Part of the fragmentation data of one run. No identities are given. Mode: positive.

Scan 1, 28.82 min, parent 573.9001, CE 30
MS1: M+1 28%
<msms>
<ion mass="378.7182" intensity="85.3"/>
<ion mass="302.7859" intensity="87.1"/>
<ion mass="293.1253" intensity="100.0"/>
<ion mass="275.8884" intensity="75.9"/>
<ion mass="261.7516" intensity="94.3"/>
<ion mass="244.9959" intensity="84.4"/>
<ion mass="218.2145" intensity="93.9"/>
<ion mass="195.1282" intensity="90.8"/>
<ion mass="64.0252" intensity="76.0"/>
</msms>

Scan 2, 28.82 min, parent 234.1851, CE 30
<msms>
<ion mass="234.1850" intensity="100.0"/>
<ion mass="223.7402" intensity="7.0"/>
<ion mass="217.1071" intensity="8.9"/>
<ion mass="209.7892" intensity="7.3"/>
<ion mass="188.0915" intensity="8.3"/>
<ion mass="174.0858" intensity="7.1"/>
<ion mass="73.0291" intensity="7.6"/>
</msms>

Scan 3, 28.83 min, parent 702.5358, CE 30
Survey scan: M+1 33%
<msms>
<ion mass="674.6407" intensity="57.3"/>
<ion mass="588.7676" intensity="50.3"/>
<ion mass="487.1960" intensity="58.8"/>
<ion mass="385.8682" intensity="48.6"/>
<ion mass="373.4193" intensity="51.2"/>
<ion mass="328.7055" intensity="53.2"/>
<ion mass="302.7916" intensity="81.2"/>
<ion mass="232.1842" intensity="62.2"/>
<ion mass="156.0976" intensity="46.6"/>
<ion mass="141.0293" intensity="45.8"/>
<ion mass="133.0856" intensity="84.1"/>
<ion mass="89.0600" intensity="100.0"/>
<ion mass="81.9135" intensity="45.7"/>
</msms>

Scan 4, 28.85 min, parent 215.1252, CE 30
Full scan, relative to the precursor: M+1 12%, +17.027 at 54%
<msms>
<ion mass="215.1251" intensity="100.0"/>
<ion mass="170.9530" intensity="11.2"/>
<ion mass="147.8987" intensity="8.7"/>
<ion mass="137.0589" intensity="10.5"/>
<ion mass="81.9478" intensity="12.0"/>
</msms>

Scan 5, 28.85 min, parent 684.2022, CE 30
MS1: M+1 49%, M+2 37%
<msms>
<ion mass="595.2510" intensity="100.0"/>
<ion mass="487.8775" intensity="84.0"/>
<ion mass="417.7481" intensity="83.3"/>
<ion mass="359.0286" intensity="87.0"/>
<ion mass="303.2575" intensity="97.7"/>
<ion mass="277.1081" intensity="83.8"/>
<ion mass="180.1345" intensity="73.3"/>
<ion mass="120.0272" intensity="85.7"/>
<ion mass="117.0985" intensity="74.4"/>
<ion mass="76.9395" intensity="69.8"/>
</msms>

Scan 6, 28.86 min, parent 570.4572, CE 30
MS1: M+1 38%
<msms>
<ion mass="450.3589" intensity="38.3"/>
<ion mass="449.2436" intensity="46.0"/>
<ion mass="332.2385" intensity="37.0"/>
<ion mass="133.0857" intensity="100.0"/>
<ion mass="110.9013" intensity="33.9"/>
<ion mass="89.0601" intensity="86.1"/>
<ion mass="67.9747" intensity="33.3"/>
<ion mass="61.9483" intensity="33.8"/>
</msms>

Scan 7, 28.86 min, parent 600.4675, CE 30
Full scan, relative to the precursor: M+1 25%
<msms>
<ion mass="302.7858" intensity="40.1"/>
<ion mass="213.1887" intensity="100.0"/>
<ion mass="89.0603" intensity="32.4"/>
<ion mass="60.8945" intensity="20.8"/>
</msms>

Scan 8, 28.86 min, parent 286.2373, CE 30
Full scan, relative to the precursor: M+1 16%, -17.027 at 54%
<msms>
<ion mass="159.9833" intensity="85.0"/>
<ion mass="134.1719" intensity="87.5"/>
<ion mass="80.9684" intensity="100.0"/>
<ion mass="66.0067" intensity="90.0"/>
<ion mass="61.9136" intensity="76.7"/>
</msms>

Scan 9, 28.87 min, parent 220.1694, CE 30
<msms>
<ion mass="220.1690" intensity="100.0"/>
<ion mass="214.7593" intensity="20.0"/>
<ion mass="214.7485" intensity="11.6"/>
<ion mass="200.0683" intensity="6.6"/>
<ion mass="117.0045" intensity="7.0"/>
<ion mass="92.0590" intensity="6.6"/>
</msms>

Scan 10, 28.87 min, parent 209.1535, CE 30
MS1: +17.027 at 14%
<msms>
<ion mass="209.1531" intensity="100.0"/>
<ion mass="122.8519" intensity="21.7"/>
<ion mass="84.9598" intensity="22.7"/>
<ion mass="79.8794" intensity="20.3"/>
<ion mass="74.9579" intensity="19.9"/>
<ion mass="69.0368" intensity="21.0"/>
<ion mass="63.9589" intensity="19.3"/>
</msms>

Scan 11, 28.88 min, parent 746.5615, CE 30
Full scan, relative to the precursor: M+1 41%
<msms>
<ion mass="498.0612" intensity="82.8"/>
<ion mass="356.9000" intensity="85.2"/>
<ion mass="293.9503" intensity="90.2"/>
<ion mass="272.1993" intensity="90.5"/>
<ion mass="231.8167" intensity="100.0"/>
<ion mass="228.2370" intensity="87.5"/>
<ion mass="133.0854" intensity="88.8"/>
<ion mass="73.9189" intensity="86.8"/>
<ion mass="69.0429" intensity="87.7"/>
</msms>

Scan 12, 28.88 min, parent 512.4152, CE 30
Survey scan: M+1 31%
<msms>
<ion mass="417.4510" intensity="36.1"/>
<ion mass="361.3112" intensity="36.8"/>
<ion mass="334.7299" intensity="36.9"/>
<ion mass="302.7963" intensity="100.0"/>
<ion mass="302.7793" intensity="34.0"/>
<ion mass="232.8163" intensity="29.1"/>
<ion mass="210.9111" intensity="31.0"/>
<ion mass="210.8911" intensity="97.5"/>
<ion mass="196.9139" intensity="34.5"/>
<ion mass="138.1185" intensity="31.0"/>
<ion mass="89.0601" intensity="49.5"/>
<ion mass="79.9748" intensity="41.7"/>
</msms>

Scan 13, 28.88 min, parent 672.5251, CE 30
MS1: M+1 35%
<msms>
<ion mass="491.1088" intensity="43.8"/>
<ion mass="452.4479" intensity="42.9"/>
<ion mass="446.9496" intensity="39.2"/>
<ion mass="391.8943" intensity="34.8"/>
<ion mass="316.8679" intensity="38.3"/>
<ion mass="302.7888" intensity="55.2"/>
<ion mass="302.1239" intensity="32.0"/>
<ion mass="262.8641" intensity="38.2"/>
<ion mass="255.2890" intensity="36.8"/>
<ion mass="213.8974" intensity="67.5"/>
<ion mass="213.8856" intensity="100.0"/>
<ion mass="141.8181" intensity="33.2"/>
<ion mass="136.9976" intensity="34.2"/>
<ion mass="102.1035" intensity="37.4"/>
<ion mass="94.0996" intensity="36.3"/>
<ion mass="89.0601" intensity="41.5"/>
<ion mass="60.9164" intensity="38.9"/>
</msms>

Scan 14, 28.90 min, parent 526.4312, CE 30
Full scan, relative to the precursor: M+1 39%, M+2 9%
<msms>
<ion mass="491.5360" intensity="24.5"/>
<ion mass="378.3419" intensity="27.3"/>
<ion mass="282.2982" intensity="23.1"/>
<ion mass="214.0109" intensity="100.0"/>
<ion mass="160.9793" intensity="22.8"/>
<ion mass="151.0914" intensity="23.9"/>
<ion mass="145.1002" intensity="23.3"/>
<ion mass="141.0746" intensity="24.3"/>
<ion mass="133.0857" intensity="51.3"/>
<ion mass="119.0587" intensity="23.9"/>
<ion mass="94.9920" intensity="21.2"/>
<ion mass="89.0726" intensity="23.4"/>
<ion mass="89.0600" intensity="59.2"/>
<ion mass="74.0390" intensity="20.9"/>
<ion mass="61.9868" intensity="29.2"/>
<ion mass="58.0004" intensity="25.0"/>
<ion mass="54.0361" intensity="23.7"/>
</msms>

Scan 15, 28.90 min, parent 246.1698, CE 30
<msms>
<ion mass="214.2110" intensity="65.2"/>
<ion mass="169.0860" intensity="100.0"/>
</msms>

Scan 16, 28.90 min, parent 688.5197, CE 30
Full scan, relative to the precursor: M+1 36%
<msms>
<ion mass="484.7010" intensity="56.1"/>
<ion mass="454.1074" intensity="54.2"/>
<ion mass="450.1134" intensity="50.2"/>
<ion mass="390.4478" intensity="53.6"/>
<ion mass="375.9265" intensity="53.7"/>
<ion mass="282.8000" intensity="56.1"/>
<ion mass="199.8721" intensity="48.4"/>
<ion mass="133.0860" intensity="100.0"/>
<ion mass="97.0687" intensity="48.5"/>
</msms>

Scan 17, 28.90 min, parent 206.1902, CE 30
<msms>
<ion mass="206.1901" intensity="100.0"/>
<ion mass="188.1076" intensity="8.0"/>
<ion mass="173.8407" intensity="7.8"/>
<ion mass="168.0224" intensity="10.2"/>
<ion mass="154.1373" intensity="8.3"/>
<ion mass="66.8915" intensity="9.0"/>
<ion mass="51.8983" intensity="8.2"/>
</msms>

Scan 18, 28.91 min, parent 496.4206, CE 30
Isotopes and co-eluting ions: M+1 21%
<msms>
<ion mass="411.1433" intensity="43.0"/>
<ion mass="214.6400" intensity="100.0"/>
<ion mass="210.8169" intensity="44.3"/>
<ion mass="210.7048" intensity="37.2"/>
<ion mass="84.6151" intensity="34.3"/>
<ion mass="75.2855" intensity="38.4"/>
<ion mass="68.4392" intensity="34.0"/>
<ion mass="63.5876" intensity="36.9"/>
<ion mass="60.6024" intensity="37.0"/>
<ion mass="56.1867" intensity="34.4"/>
<ion mass="53.3242" intensity="34.1"/>
</msms>

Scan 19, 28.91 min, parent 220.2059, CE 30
<msms>
<ion mass="220.2059" intensity="100.0"/>
<ion mass="214.1657" intensity="9.2"/>
<ion mass="214.1548" intensity="30.5"/>
<ion mass="214.1447" intensity="19.6"/>
<ion mass="96.0989" intensity="11.2"/>
<ion mass="61.9851" intensity="11.9"/>
</msms>

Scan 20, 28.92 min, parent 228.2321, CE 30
<msms>
<ion mass="228.2321" intensity="100.0"/>
<ion mass="215.0813" intensity="17.5"/>
<ion mass="215.0701" intensity="31.7"/>
<ion mass="170.2155" intensity="12.2"/>
<ion mass="169.9297" intensity="12.7"/>
<ion mass="163.9645" intensity="22.1"/>
<ion mass="159.9687" intensity="12.2"/>
<ion mass="159.8786" intensity="13.9"/>
<ion mass="149.0594" intensity="34.0"/>
<ion mass="113.9341" intensity="12.6"/>
<ion mass="84.9604" intensity="15.6"/>
<ion mass="65.0953" intensity="13.8"/>
<ion mass="61.9745" intensity="13.6"/>
</msms>

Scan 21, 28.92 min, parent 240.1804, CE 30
<msms>
<ion mass="217.0396" intensity="40.0"/>
<ion mass="214.1532" intensity="30.4"/>
<ion mass="195.1224" intensity="85.1"/>
<ion mass="154.8571" intensity="26.9"/>
<ion mass="89.0601" intensity="100.0"/>
<ion mass="73.0290" intensity="60.5"/>
<ion mass="62.8894" intensity="27.8"/>
<ion mass="61.9751" intensity="32.3"/>
</msms>

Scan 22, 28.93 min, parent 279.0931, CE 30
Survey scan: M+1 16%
<msms>
<ion mass="279.0927" intensity="100.0"/>
<ion mass="149.0235" intensity="13.3"/>
<ion mass="135.9784" intensity="10.2"/>
<ion mass="69.0064" intensity="8.8"/>
</msms>

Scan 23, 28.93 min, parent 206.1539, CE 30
<msms>
<ion mass="206.1535" intensity="100.0"/>
<ion mass="203.1092" intensity="4.5"/>
<ion mass="191.1542" intensity="4.9"/>
<ion mass="184.1584" intensity="4.7"/>
<ion mass="63.0950" intensity="5.2"/>
</msms>

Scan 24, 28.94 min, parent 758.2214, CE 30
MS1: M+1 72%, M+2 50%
<msms>
<ion mass="401.2776" intensity="45.2"/>
<ion mass="312.0840" intensity="46.0"/>
<ion mass="302.8000" intensity="100.0"/>
<ion mass="302.7799" intensity="50.1"/>
<ion mass="299.0616" intensity="73.2"/>
<ion mass="298.9596" intensity="57.1"/>
<ion mass="249.9819" intensity="45.1"/>
<ion mass="132.8784" intensity="48.2"/>
<ion mass="111.8413" intensity="41.7"/>
</msms>

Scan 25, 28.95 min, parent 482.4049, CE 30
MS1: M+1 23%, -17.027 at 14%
<msms>
<ion mass="361.0846" intensity="52.9"/>
<ion mass="323.0411" intensity="41.2"/>
<ion mass="302.7865" intensity="49.6"/>
<ion mass="224.0476" intensity="41.4"/>
<ion mass="213.8974" intensity="72.2"/>
<ion mass="213.8869" intensity="100.0"/>
<ion mass="211.0809" intensity="36.5"/>
<ion mass="211.0746" intensity="46.7"/>
<ion mass="211.0570" intensity="53.3"/>
<ion mass="152.0637" intensity="39.7"/>
<ion mass="133.0858" intensity="80.3"/>
<ion mass="132.0262" intensity="46.0"/>
<ion mass="97.9502" intensity="41.9"/>
<ion mass="90.0648" intensity="34.4"/>
<ion mass="89.0600" intensity="61.4"/>
<ion mass="82.9919" intensity="39.6"/>
<ion mass="79.8684" intensity="44.2"/>
<ion mass="61.9882" intensity="44.6"/>
</msms>

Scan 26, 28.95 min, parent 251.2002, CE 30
<msms>
<ion mass="214.6411" intensity="79.1"/>
<ion mass="163.6840" intensity="20.8"/>
<ion mass="132.4736" intensity="28.5"/>
<ion mass="112.7910" intensity="21.2"/>
<ion mass="103.5424" intensity="19.7"/>
<ion mass="94.7887" intensity="24.8"/>
<ion mass="92.4339" intensity="20.6"/>
<ion mass="65.0335" intensity="23.0"/>
<ion mass="59.4855" intensity="24.7"/>
<ion mass="59.0498" intensity="100.0"/>
</msms>

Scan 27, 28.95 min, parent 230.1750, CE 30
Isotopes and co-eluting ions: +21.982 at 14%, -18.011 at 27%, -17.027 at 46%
<msms>
<ion mass="230.1752" intensity="100.0"/>
<ion mass="227.9802" intensity="38.8"/>
<ion mass="195.1378" intensity="69.6"/>
<ion mass="105.9783" intensity="27.9"/>
<ion mass="60.9507" intensity="32.2"/>
</msms>

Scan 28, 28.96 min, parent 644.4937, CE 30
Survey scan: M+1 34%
<msms>
<ion mass="642.8651" intensity="38.7"/>
<ion mass="593.9260" intensity="36.1"/>
<ion mass="568.6476" intensity="41.4"/>
<ion mass="495.0189" intensity="29.6"/>
<ion mass="492.4330" intensity="33.0"/>
<ion mass="432.7878" intensity="32.4"/>
<ion mass="405.7956" intensity="37.3"/>
<ion mass="402.1503" intensity="31.6"/>
<ion mass="387.0923" intensity="33.8"/>
<ion mass="302.7979" intensity="100.0"/>
<ion mass="298.1012" intensity="31.3"/>
<ion mass="274.8219" intensity="30.1"/>
<ion mass="269.9015" intensity="32.7"/>
<ion mass="267.0694" intensity="37.1"/>
<ion mass="223.9415" intensity="29.3"/>
<ion mass="133.0857" intensity="32.3"/>
<ion mass="105.1167" intensity="36.4"/>
<ion mass="94.1012" intensity="37.4"/>
<ion mass="89.0601" intensity="77.7"/>
</msms>

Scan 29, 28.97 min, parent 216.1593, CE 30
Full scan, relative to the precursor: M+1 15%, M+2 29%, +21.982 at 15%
<msms>
<ion mass="193.0220" intensity="100.0"/>
<ion mass="181.1217" intensity="95.6"/>
<ion mass="174.0670" intensity="39.6"/>
<ion mass="158.0562" intensity="44.1"/>
<ion mass="129.0540" intensity="39.0"/>
<ion mass="128.0986" intensity="33.0"/>
<ion mass="82.0508" intensity="36.9"/>
<ion mass="76.9336" intensity="35.5"/>
<ion mass="72.0452" intensity="37.0"/>
</msms>

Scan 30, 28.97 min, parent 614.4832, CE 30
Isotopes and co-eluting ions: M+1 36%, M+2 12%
<msms>
<ion mass="611.4277" intensity="27.6"/>
<ion mass="509.5271" intensity="28.5"/>
<ion mass="440.0669" intensity="27.3"/>
<ion mass="302.7975" intensity="100.0"/>
<ion mass="293.1019" intensity="30.8"/>
<ion mass="277.0739" intensity="28.0"/>
<ion mass="174.8148" intensity="29.0"/>
<ion mass="125.0914" intensity="32.1"/>
<ion mass="101.9550" intensity="28.6"/>
<ion mass="89.0600" intensity="63.3"/>
<ion mass="73.9318" intensity="28.6"/>
<ion mass="54.0144" intensity="33.9"/>
</msms>

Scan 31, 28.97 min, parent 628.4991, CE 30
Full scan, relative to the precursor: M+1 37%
<msms>
<ion mass="622.7264" intensity="66.0"/>
<ion mass="457.3653" intensity="54.7"/>
<ion mass="428.3260" intensity="58.9"/>
<ion mass="344.6991" intensity="60.1"/>
<ion mass="331.2721" intensity="58.0"/>
<ion mass="316.9653" intensity="61.1"/>
<ion mass="302.7935" intensity="100.0"/>
<ion mass="294.2162" intensity="54.0"/>
<ion mass="198.2277" intensity="57.2"/>
<ion mass="154.1442" intensity="52.9"/>
<ion mass="133.0858" intensity="68.5"/>
<ion mass="106.1337" intensity="51.6"/>
<ion mass="89.0599" intensity="78.1"/>
<ion mass="70.8786" intensity="58.3"/>
</msms>

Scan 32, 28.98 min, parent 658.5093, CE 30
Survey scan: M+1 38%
<msms>
<ion mass="529.4712" intensity="55.7"/>
<ion mass="521.7724" intensity="56.0"/>
<ion mass="302.7888" intensity="88.5"/>
<ion mass="298.6855" intensity="66.2"/>
<ion mass="273.0543" intensity="58.2"/>
<ion mass="257.1497" intensity="67.6"/>
<ion mass="251.9488" intensity="61.8"/>
<ion mass="195.0830" intensity="71.8"/>
<ion mass="168.1824" intensity="57.7"/>
<ion mass="133.0858" intensity="99.9"/>
<ion mass="99.8784" intensity="70.9"/>
<ion mass="89.0600" intensity="100.0"/>
<ion mass="56.0526" intensity="63.7"/>
</msms>

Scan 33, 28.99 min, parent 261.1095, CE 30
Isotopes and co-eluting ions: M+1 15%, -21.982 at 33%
<msms>
<ion mass="261.1094" intensity="51.8"/>
<ion mass="210.7990" intensity="20.3"/>
<ion mass="210.7829" intensity="100.0"/>
<ion mass="210.7707" intensity="50.5"/>
<ion mass="196.1178" intensity="11.9"/>
<ion mass="179.9767" intensity="13.5"/>
<ion mass="113.9589" intensity="13.9"/>
<ion mass="83.0025" intensity="10.6"/>
<ion mass="77.0813" intensity="11.8"/>
<ion mass="65.0031" intensity="13.2"/>
<ion mass="62.0727" intensity="13.0"/>
</msms>

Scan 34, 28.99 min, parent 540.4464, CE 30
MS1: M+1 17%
<msms>
<ion mass="499.2758" intensity="36.7"/>
<ion mass="490.9929" intensity="37.7"/>
<ion mass="479.5224" intensity="36.5"/>
<ion mass="375.9383" intensity="38.9"/>
<ion mass="336.1438" intensity="35.0"/>
<ion mass="301.8665" intensity="38.6"/>
<ion mass="225.0461" intensity="33.3"/>
<ion mass="215.7942" intensity="36.5"/>
<ion mass="214.9372" intensity="100.0"/>
<ion mass="159.8990" intensity="39.5"/>
<ion mass="133.0858" intensity="42.0"/>
<ion mass="61.9757" intensity="41.2"/>
</msms>

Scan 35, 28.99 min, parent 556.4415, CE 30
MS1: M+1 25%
<msms>
<ion mass="436.1000" intensity="84.2"/>
<ion mass="331.7881" intensity="89.3"/>
<ion mass="311.7800" intensity="62.0"/>
<ion mass="302.7960" intensity="100.0"/>
<ion mass="269.2032" intensity="67.2"/>
<ion mass="124.0587" intensity="77.1"/>
<ion mass="53.9290" intensity="79.5"/>
</msms>

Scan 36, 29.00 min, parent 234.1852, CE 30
<msms>
<ion mass="234.1850" intensity="100.0"/>
<ion mass="213.9619" intensity="37.4"/>
<ion mass="213.9517" intensity="9.0"/>
<ion mass="188.0917" intensity="12.5"/>
<ion mass="154.1877" intensity="7.9"/>
<ion mass="112.0258" intensity="8.3"/>
<ion mass="95.8844" intensity="7.5"/>
<ion mass="82.8849" intensity="8.0"/>
<ion mass="73.0290" intensity="13.5"/>
<ion mass="70.0804" intensity="8.1"/>
</msms>

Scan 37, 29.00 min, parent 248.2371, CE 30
<msms>
<ion mass="248.2369" intensity="100.0"/>
<ion mass="167.2016" intensity="16.1"/>
<ion mass="156.1440" intensity="18.2"/>
<ion mass="70.9163" intensity="17.3"/>
<ion mass="62.0640" intensity="16.5"/>
</msms>

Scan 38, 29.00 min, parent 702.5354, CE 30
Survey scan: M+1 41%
<msms>
<ion mass="573.1354" intensity="39.6"/>
<ion mass="535.2805" intensity="31.9"/>
<ion mass="498.5919" intensity="37.0"/>
<ion mass="302.8043" intensity="58.2"/>
<ion mass="302.7833" intensity="84.7"/>
<ion mass="143.1027" intensity="28.9"/>
<ion mass="89.0600" intensity="100.0"/>
</msms>

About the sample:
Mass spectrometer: Thermo Q Exactive HF-X Orbitrap
Study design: Hep3B liver cells expressing wild type or I148M mutant PNPLA3 were grown with or without oleic acid to study effects on the cellular lipidome. The design crosses genotype with oleic acid supplementation, with three biological replicates and technical injections each.
Run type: pooled QC
Method: data-dependent MS2, positive mode
Run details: chromatography: Reversed phase; Thermo Accucore C30 (150 x 2.1mm,2.6um); material: Hep3B Cells
Title: Hep3B PNPLA3 wild type and PNPLA3(I148M) lipidomics
Accession: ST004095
